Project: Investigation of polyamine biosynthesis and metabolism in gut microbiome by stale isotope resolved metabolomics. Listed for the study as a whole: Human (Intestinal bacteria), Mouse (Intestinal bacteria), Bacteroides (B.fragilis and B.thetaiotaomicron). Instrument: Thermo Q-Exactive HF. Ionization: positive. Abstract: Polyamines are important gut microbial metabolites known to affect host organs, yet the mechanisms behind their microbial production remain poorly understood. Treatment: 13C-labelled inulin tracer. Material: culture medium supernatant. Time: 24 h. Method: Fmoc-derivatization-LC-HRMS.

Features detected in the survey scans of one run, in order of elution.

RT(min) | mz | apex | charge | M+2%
8.92 | 281.1378 | 2.1e6 | - | -
8.92 | 446.2530 | 6.6e5 | 1 | -
8.92 | 434.2434 | 6.2e5 | - | -
8.92 | 397.2001 | 6.1e5 | - | -
8.92 | 130.1544 | 2.3e6 | - | -
8.92 | 81.0704 | 2.0e6 | - | -
8.92 | 88.1125 | 2.0e6 | - | -
8.92 | 453.1665 | 9.6e5 | - | -
8.92 | 98.5123 | 5.0e5 | - | -
8.93 | 284.3306 | 1.8e6 | 1 | -
8.96 | 89.0601 | 3.1e6 | - | -
8.97 | 364.0937 | 6.8e5 | 1 | -
8.97 | 372.1994 | 5.4e5 | - | -
8.97 | 136.0213 | 1.8e6 | - | -
8.97 | 83.0860 | 6.5e5 | - | -
8.98 | 121.1012 | 6.0e5 | - | -
9.00 | 114.0914 | 2.8e6 | - | -
9.00 | 116.0527 | 1.9e6 | - | -
9.00 | 85.0652 | 9.2e5 | - | -
9.01 | 371.1958 | 2.2e6 | - | -
9.01 | 124.0869 | 5.4e5 | - | -
9.01 | 91.0394 | 1.6e6 | - | -
9.02 | 81.0704 | 2.3e6 | - | -
9.02 | 136.0213 | 1.7e6 | - | -
9.02 | 130.1990 | 8.1e5 | - | -
9.02 | 102.0916 | 7.8e5 | - | -
9.04 | 130.1544 | 2.2e6 | - | -
9.04 | 131.1566 | 8.3e5 | - | -
9.04 | 182.0679 | 7.7e5 | 1 | -
9.05 | 136.0213 | 1.9e6 | - | -
9.05 | 130.1186 | 7.5e5 | 1 | -
9.06 | 183.0802 | 2.8e6 | 1 | -
9.06 | 130.1546 | 2.5e6 | - | -
9.06 | 130.1213 | 6.2e5 | 1 | -
9.07 | 114.0915 | 3.0e6 | - | -
9.07 | 143.1428 | 8.1e5 | 1 | -
9.07 | 393.1131 | 5.2e5 | - | -
9.08 | 89.0601 | 3.2e6 | - | -
9.08 | 129.1274 | 1.9e6 | - | -
9.08 | 116.0342 | 1.6e6 | - | -
9.08 | 193.1009 | 9.6e5 | 1 | -
9.08 | 406.1251 | 5.2e5 | 1 | -
9.08 | 88.1125 | 2.0e6 | - | -
9.08 | 111.1170 | 1.3e6 | - | -
9.08 | 130.1988 | 7.7e5 | - | -
9.08 | 97.1015 | 5.3e5 | - | -
9.09 | 121.1012 | 6.9e5 | - | -
9.09 | 116.0343 | 1.7e6 | - | -
9.10 | 376.0574 | 3.1e6 | - | -
9.10 | 392.1096 | 2.2e6 | - | -
9.10 | 316.0938 | 1.2e6 | 1 | -
9.10 | 121.0648 | 9.6e5 | - | -
9.10 | 382.1405 | 7.1e5 | 1 | -
9.10 | 369.1438 | 6.9e5 | - | -
9.10 | 290.1145 | 4.9e5 | 1 | -
9.10 | 81.0704 | 2.2e6 | - | -
9.12 | 139.1115 | 1.5e6 | 1 | -
9.12 | 383.1592 | 1.5e6 | - | -
9.12 | 178.0774 | 1.2e6 | - | -
9.12 | 101.0964 | 1.6e6 | - | -
9.13 | 89.0601 | 3.0e6 | - | -
9.13 | 130.1186 | 7.8e5 | - | -
9.13 | 268.1326 | 4.8e5 | - | -
9.14 | 81.0704 | 2.0e6 | - | -
9.15 | 326.1745 | 5.9e5 | - | -
9.16 | 130.1540 | 2.3e6 | - | -
9.16 | 377.0610 | 8.4e5 | - | -
9.16 | 130.1210 | 6.8e5 | - | -
9.17 | 136.0213 | 1.9e6 | - | -
9.17 | 130.1990 | 7.6e5 | - | -
9.18 | 89.0601 | 2.8e6 | - | -
9.19 | 130.1186 | 7.8e5 | - | -
9.19 | 88.0761 | 5.6e5 | - | -
9.20 | 80.0500 | 1.5e6 | - | -
9.20 | 81.0704 | 2.2e6 | - | -
9.21 | 130.1542 | 2.4e6 | - | -
9.21 | 79.0548 | 1.7e6 | - | -
9.21 | 91.0394 | 1.6e6 | - | -
9.21 | 137.1321 | 9.0e5 | - | -
9.22 | 123.1169 | 5.3e5 | - | -
9.23 | 302.2684 | 8.3e5 | 1 | -
9.23 | 124.0868 | 5.4e5 | - | -
9.24 | 275.2576 | 5.0e5 | - | -
9.24 | 153.1271 | 3.0e6 | - | -
9.24 | 130.1185 | 8.0e5 | 1 | -
9.24 | 130.1977 | 6.9e5 | - | -
9.25 | 81.0704 | 2.0e6 | - | -
9.25 | 101.0963 | 1.4e6 | - | -
9.25 | 115.1118 | 1.1e6 | - | -
9.26 | 131.1560 | 1.1e6 | - | -
9.26 | 130.1199 | 6.8e5 | 1 | -
9.27 | 79.0548 | 1.5e6 | - | -
9.28 | 114.0915 | 3.0e6 | - | -
9.28 | 227.2001 | 6.9e5 | - | -
9.28 | 163.0387 | 6.1e5 | - | -
9.29 | 81.0704 | 2.0e6 | - | -
9.29 | 130.1990 | 8.2e5 | 1 | -
9.29 | 102.1280 | 2.2e6 | - | -
9.30 | 130.1548 | 2.8e6 | - | -
9.30 | 136.0213 | 1.8e6 | - | -
9.30 | 101.0964 | 1.4e6 | - | -
9.30 | 88.1125 | 2.2e6 | - | -
9.30 | 80.0500 | 1.6e6 | 1 | -
9.30 | 130.1186 | 8.5e5 | - | -
9.31 | 102.1280 | 2.1e6 | - | -
9.31 | 124.0869 | 5.3e5 | - | -
9.32 | 130.1205 | 7.4e5 | - | -
9.33 | 130.1989 | 7.9e5 | - | -
9.34 | 111.1170 | 2.3e6 | - | -
9.34 | 89.0601 | 2.8e6 | - | -
9.34 | 88.1125 | 2.0e6 | - | -
9.34 | 136.0213 | 1.7e6 | - | -
9.35 | 357.2781 | 1.2e6 | 1 | -
9.35 | 130.1181 | 7.8e5 | - | -
9.35 | 113.0962 | 5.4e5 | - | -
9.36 | 199.1690 | 1.8e6 | 1 | -
9.36 | 101.0964 | 1.3e6 | - | -
9.37 | 130.1540 | 2.4e6 | 1 | -
9.37 | 81.0704 | 2.1e6 | - | -
9.37 | 80.0500 | 1.6e6 | - | -
9.38 | 114.0915 | 3.1e6 | - | -
9.40 | 89.0602 | 2.6e6 | 1 | -
9.41 | 114.0915 | 3.0e6 | - | -
9.41 | 359.1644 | 1.3e6 | 1 | -
9.41 | 130.1991 | 8.3e5 | - | -
9.42 | 376.1909 | 5.1e5 | - | -
9.42 | 116.0527 | 1.5e6 | - | -
9.43 | 130.1548 | 2.1e6 | - | -
9.44 | 302.2684 | 2.1e6 | 1 | -
9.44 | 130.1188 | 8.4e5 | - | -
9.44 | 101.0964 | 1.4e6 | - | -
9.45 | 89.0601 | 3.0e6 | - | -
9.45 | 81.0704 | 2.0e6 | - | -
9.45 | 114.0914 | 2.9e6 | 1 | -
9.45 | 130.1543 | 2.5e6 | - | -
9.45 | 87.0445 | 6.3e5 | - | -
9.46 | 130.1205 | 5.8e5 | - | -
9.47 | 116.0527 | 1.7e6 | - | -
9.47 | 130.1993 | 8.0e5 | - | -
9.48 | 114.0914 | 3.2e6 | 1 | -
9.49 | 88.1125 | 2.1e6 | - | -
9.50 | 130.1541 | 2.7e6 | - | -
9.50 | 91.0393 | 1.3e6 | 1 | -
9.50 | 130.1186 | 8.9e5 | - | -
9.53 | 91.0393 | 1.4e6 | - | -
9.53 | 209.1532 | 1.1e6 | 1 | -
9.55 | 130.1975 | 8.0e5 | - | -
9.55 | 130.1180 | 7.6e5 | 1 | -
9.56 | 130.1197 | 9.0e5 | 1 | -
9.57 | 102.1280 | 2.3e6 | - | -
9.57 | 136.0213 | 1.9e6 | - | -
9.57 | 130.1544 | 2.7e6 | - | -
9.57 | 131.1560 | 1.2e6 | - | -
9.58 | 124.0869 | 6.3e5 | - | -
9.59 | 79.0548 | 1.5e6 | - | -
9.59 | 130.1182 | 8.3e5 | - | -
9.59 | 85.0652 | 8.0e5 | - | -
9.60 | 104.0497 | 2.2e6 | - | -
9.60 | 101.0963 | 1.2e6 | 1 | -
9.60 | 139.1115 | 1.5e6 | - | -
9.61 | 131.1560 | 1.1e6 | - | -
9.61 | 88.1125 | 2.1e6 | - | -
9.62 | 81.0704 | 1.9e6 | - | -
9.62 | 91.0393 | 1.4e6 | - | -
9.63 | 131.1564 | 1.0e6 | - | -
9.63 | 102.0916 | 7.7e5 | - | -
9.64 | 101.0963 | 1.2e6 | - | -
9.65 | 80.0500 | 1.5e6 | - | -
9.67 | 91.0394 | 1.3e6 | - | -
9.67 | 101.0964 | 1.2e6 | - | -
9.67 | 130.1211 | 5.1e5 | - | -
9.68 | 130.1982 | 9.1e5 | - | -
9.69 | 130.1188 | 9.1e5 | - | -
9.69 | 81.0704 | 1.9e6 | - | -
9.69 | 80.0500 | 1.5e6 | - | -
9.69 | 79.0548 | 1.5e6 | - | -
9.70 | 130.1549 | 2.3e6 | - | -
9.70 | 102.1280 | 2.1e6 | - | -
9.70 | 130.2000 | 6.6e5 | - | -
9.70 | 83.0860 | 5.6e5 | - | -
9.71 | 104.0497 | 2.0e6 | - | -
9.72 | 131.1560 | 1.2e6 | - | -
9.72 | 130.1986 | 8.4e5 | - | -
9.73 | 81.0704 | 1.9e6 | - | -
9.73 | 80.0500 | 1.5e6 | - | -
9.74 | 114.0915 | 3.1e6 | - | -
9.74 | 79.0548 | 1.3e6 | - | -
9.74 | 88.1125 | 2.1e6 | 1 | -
9.75 | 131.1560 | 1.1e6 | - | -
9.77 | 102.1280 | 2.2e6 | - | -
9.77 | 116.0527 | 1.5e6 | - | -
9.77 | 85.0652 | 8.4e5 | - | -
9.77 | 121.1012 | 5.1e5 | - | -
9.77 | 253.1792 | 5.1e5 | - | -
9.77 | 306.2422 | 5.3e5 | - | -
9.78 | 101.0964 | 1.2e6 | - | -
9.78 | 80.0500 | 1.5e6 | - | -
9.78 | 79.0548 | 1.5e6 | - | -
9.79 | 114.0915 | 3.0e6 | - | -
9.79 | 99.5125 | 6.0e5 | - | -
9.79 | 121.1014 | 4.8e5 | - | -
9.80 | 116.0527 | 1.4e6 | - | -
9.80 | 101.0964 | 1.3e6 | - | -
9.80 | 130.1545 | 2.7e6 | - | -
9.80 | 104.0497 | 2.2e6 | - | -
9.80 | 88.1125 | 2.1e6 | - | -
9.80 | 91.0394 | 1.4e6 | - | -
9.80 | 130.1186 | 9.3e5 | - | -
9.80 | 87.0809 | 6.9e5 | - | -
9.81 | 89.0601 | 2.8e6 | - | -
9.81 | 116.0527 | 1.4e6 | - | -
9.81 | 79.0548 | 1.3e6 | - | -
9.81 | 131.1560 | 1.2e6 | - | -
9.83 | 136.0213 | 1.6e6 | - | -
9.83 | 171.1377 | 1.4e6 | 1 | -
9.84 | 200.2006 | 7.8e5 | - | -
9.85 | 130.1549 | 2.8e6 | - | -
9.85 | 149.0594 | 6.6e5 | - | -
9.85 | 79.0548 | 1.2e6 | - | -
9.86 | 102.1280 | 2.3e6 | - | -
9.87 | 130.1186 | 9.2e5 | - | -
9.87 | 131.1664 | 5.2e5 | - | -
9.88 | 130.1543 | 2.7e6 | - | -
9.89 | 101.0964 | 1.2e6 | - | -
9.89 | 507.2273 | 8.2e5 | - | -
9.89 | 136.0213 | 1.5e6 | - | -
9.90 | 272.1276 | 5.0e5 | 1 | -
9.91 | 130.1995 | 8.8e5 | - | -
9.92 | 136.0213 | 1.6e6 | - | -
9.92 | 116.0527 | 1.4e6 | - | -
9.92 | 130.1539 | 2.9e6 | - | -
9.93 | 79.0548 | 1.3e6 | - | -
9.93 | 180.0885 | 5.6e5 | - | -
9.93 | 130.1182 | 8.5e5 | - | -
9.94 | 428.4455 | 1.0e6 | - | -
9.94 | 114.0915 | 2.9e6 | - | -
9.95 | 130.1195 | 9.3e5 | - | -
9.96 | 114.0914 | 2.8e6 | - | -
9.96 | 89.0601 | 2.7e6 | - | -
9.96 | 81.0704 | 1.8e6 | - | -
9.96 | 131.1560 | 1.2e6 | - | -
9.96 | 130.1997 | 7.4e5 | - | -
9.96 | 219.1951 | 4.9e5 | - | -
9.97 | 102.1280 | 2.4e6 | - | -
9.98 | 99.5125 | 7.3e5 | - | -
9.98 | 116.0527 | 1.5e6 | - | -
9.98 | 130.1995 | 7.8e5 | - | -
9.98 | 121.1012 | 5.2e5 | - | -
10.00 | 104.0497 | 1.6e6 | - | -
10.00 | 153.1271 | 2.4e6 | - | -
10.00 | 81.0704 | 1.8e6 | - | -
10.00 | 79.0548 | 1.3e6 | - | -
10.00 | 130.1983 | 9.5e5 | - | -
10.01 | 130.1183 | 7.8e5 | - | -
10.02 | 114.0915 | 3.0e6 | - | -
10.02 | 101.0964 | 1.2e6 | - | -
10.03 | 80.0500 | 1.5e6 | - | -
10.04 | 130.1191 | 8.7e5 | - | -
10.04 | 136.0213 | 1.7e6 | - | -
10.06 | 130.1206 | 7.5e5 | - | -
10.06 | 130.1989 | 9.3e5 | - | -
10.08 | 130.1543 | 3.1e6 | - | -
10.09 | 80.0500 | 1.6e6 | - | -
10.09 | 101.0963 | 1.1e6 | - | -
10.09 | 102.1280 | 2.5e6 | - | -
10.09 | 81.0704 | 1.6e6 | - | -
10.09 | 79.0548 | 1.3e6 | 1 | -
10.10 | 114.0914 | 2.8e6 | - | -
10.10 | 130.1186 | 9.7e5 | - | -
10.12 | 91.0393 | 1.2e6 | - | -
10.12 | 89.0601 | 2.7e6 | - | -
10.12 | 130.1206 | 6.9e5 | - | -
10.13 | 88.1125 | 2.3e6 | - | -
10.13 | 81.0704 | 1.6e6 | - | -
10.16 | 130.1187 | 1.0e6 | - | -
10.17 | 130.1209 | 8.5e5 | - | -
10.17 | 130.1549 | 3.1e6 | - | -
10.18 | 130.1981 | 1.0e6 | 1 | -
10.18 | 80.0500 | 1.5e6 | - | -
10.18 | 91.0394 | 1.1e6 | - | -
10.19 | 114.0914 | 2.7e6 | - | -
10.20 | 131.1559 | 1.3e6 | - | -
10.21 | 99.5125 | 6.4e5 | - | -
10.22 | 114.0914 | 2.7e6 | - | -
10.22 | 101.0963 | 1.3e6 | - | -
10.22 | 80.0500 | 1.7e6 | - | -
10.22 | 136.0213 | 1.6e6 | - | -
10.22 | 102.0916 | 6.9e5 | - | -
10.24 | 91.0393 | 1.2e6 | - | -
10.24 | 130.1991 | 1.0e6 | - | -
10.25 | 114.0914 | 2.8e6 | - | -
10.25 | 130.1179 | 6.8e5 | - | -
10.27 | 116.0707 | 1.8e6 | - | -
10.28 | 101.0963 | 1.0e6 | - | -
10.29 | 102.1280 | 2.4e6 | - | -
10.30 | 81.0704 | 1.6e6 | - | -
10.30 | 153.1271 | 2.3e6 | - | -
10.30 | 130.1209 | 6.5e5 | - | -
10.31 | 130.1541 | 3.0e6 | - | -
10.31 | 130.1549 | 3.0e6 | - | -
10.31 | 114.0914 | 2.6e6 | - | -
10.31 | 130.1987 | 1.1e6 | 1 | -
10.32 | 294.1482 | 1.4e6 | - | -
10.32 | 79.0548 | 1.2e6 | - | -
10.32 | 99.5125 | 7.6e5 | - | -
10.33 | 114.0914 | 2.5e6 | - | -
10.33 | 131.1560 | 1.4e6 | - | -
10.35 | 323.2111 | 1.0e6 | 1 | -
10.36 | 91.0393 | 1.2e6 | - | -
10.36 | 101.0964 | 1.1e6 | - | -
10.37 | 118.0652 | 8.3e5 | - | -
10.39 | 104.0497 | 1.7e6 | 1 | -
10.40 | 249.1843 | 5.0e5 | - | -
10.42 | 204.1380 | 1.3e6 | - | -
10.42 | 101.0964 | 1.1e6 | - | -
10.43 | 130.1544 | 3.1e6 | - | -
10.43 | 114.0914 | 2.8e6 | - | -
10.43 | 89.0601 | 2.1e6 | - | -
10.44 | 81.0704 | 1.7e6 | - | -
10.44 | 79.0548 | 1.2e6 | - | -
10.45 | 130.1538 | 3.1e6 | - | -
10.45 | 130.1207 | 6.4e5 | - | -
10.46 | 102.1280 | 2.5e6 | - | -
10.46 | 80.0500 | 1.6e6 | - | -
10.46 | 130.1995 | 1.1e6 | 1 | -
10.48 | 235.1687 | 6.1e5 | - | -
10.48 | 130.1187 | 9.9e5 | - | -
10.48 | 130.1974 | 6.9e5 | - | -
10.52 | 89.0601 | 2.2e6 | - | -
10.52 | 131.1560 | 1.3e6 | - | -
10.52 | 91.0393 | 1.0e6 | - | -
10.53 | 191.0852 | 3.0e6 | - | -
10.54 | 192.0885 | 4.8e5 | - | -
10.55 | 101.0963 | 1.0e6 | - | -
10.56 | 91.0393 | 9.2e5 | - | -
10.57 | 130.1988 | 9.9e5 | 1 | -
10.58 | 131.1560 | 1.4e6 | - | -
10.59 | 102.1280 | 2.7e6 | - | -
10.59 | 114.0914 | 2.6e6 | - | -
10.59 | 130.1187 | 9.7e5 | - | -
10.60 | 101.0601 | 2.5e6 | - | -
10.61 | 130.1640 | 2.7e6 | - | -
10.62 | 101.0601 | 2.9e6 | - | -
10.62 | 91.0393 | 1.0e6 | - | -
10.63 | 99.5125 | 8.3e5 | - | -
10.64 | 118.0652 | 9.0e5 | - | -
10.64 | 124.0869 | 8.0e5 | - | -
10.64 | 114.0914 | 2.4e6 | - | -
10.65 | 98.5123 | 4.8e5 | - | -
10.66 | 114.0914 | 2.5e6 | - | -
10.70 | 131.1560 | 1.3e6 | - | -
10.70 | 100.5102 | 4.8e5 | - | -
10.70 | 130.1540 | 3.0e6 | - | -
10.71 | 101.0963 | 9.3e5 | - | -
10.72 | 80.0500 | 1.5e6 | - | -
10.73 | 88.1125 | 2.6e6 | 1 | -
10.73 | 114.0915 | 2.5e6 | - | -
10.73 | 130.1989 | 1.1e6 | - | -
10.76 | 101.0601 | 3.1e6 | - | -
10.76 | 89.0601 | 2.0e6 | - | -
10.77 | 130.1183 | 1.0e6 | - | -
10.78 | 102.1280 | 2.7e6 | - | -
10.78 | 130.1191 | 1.0e6 | - | -
10.79 | 79.0548 | 9.0e5 | - | -
10.81 | 277.1792 | 8.3e5 | 1 | -
10.82 | 88.1125 | 2.7e6 | - | -
10.82 | 312.2526 | 1.0e6 | 1 | -
10.82 | 80.0500 | 1.5e6 | - | -
10.83 | 101.0964 | 8.6e5 | - | -
10.85 | 131.1560 | 1.4e6 | - | -
10.86 | 130.1184 | 1.0e6 | - | -
10.86 | 80.0500 | 1.6e6 | - | -
10.86 | 197.1169 | 5.9e5 | - | -
10.87 | 114.0914 | 2.2e6 | - | -
10.88 | 130.1197 | 1.1e6 | - | -
10.88 | 91.0393 | 9.5e5 | - | -
10.90 | 130.1989 | 1.1e6 | 1 | -
10.90 | 98.5123 | 5.6e5 | - | -
10.91 | 81.0704 | 1.2e6 | 1 | -
10.92 | 79.0548 | 8.1e5 | - | -
10.93 | 114.0915 | 2.3e6 | - | -
10.94 | 89.0601 | 1.9e6 | - | -
10.94 | 91.0394 | 8.2e5 | - | -
10.96 | 465.2741 | 6.4e5 | 1 | -
10.97 | 114.0915 | 2.4e6 | - | -
10.97 | 130.1988 | 1.1e6 | - | -
10.98 | 80.0500 | 1.5e6 | - | -
10.98 | 130.1190 | 1.1e6 | - | -
10.99 | 89.0601 | 1.7e6 | - | -
11.01 | 99.5125 | 8.8e5 | - | -
11.02 | 130.1989 | 1.1e6 | 1 | -
11.03 | 130.1180 | 9.3e5 | 1 | -
11.04 | 259.1899 | 1.0e6 | 1 | -
11.04 | 88.1125 | 2.6e6 | - | -
11.04 | 130.1194 | 1.1e6 | 1 | -
11.05 | 177.1635 | 8.2e5 | 1 | -
11.05 | 118.0652 | 6.7e5 | - | -
11.06 | 101.0964 | 8.0e5 | - | -
11.07 | 89.0601 | 1.6e6 | - | -
11.09 | 80.0500 | 1.5e6 | - | -
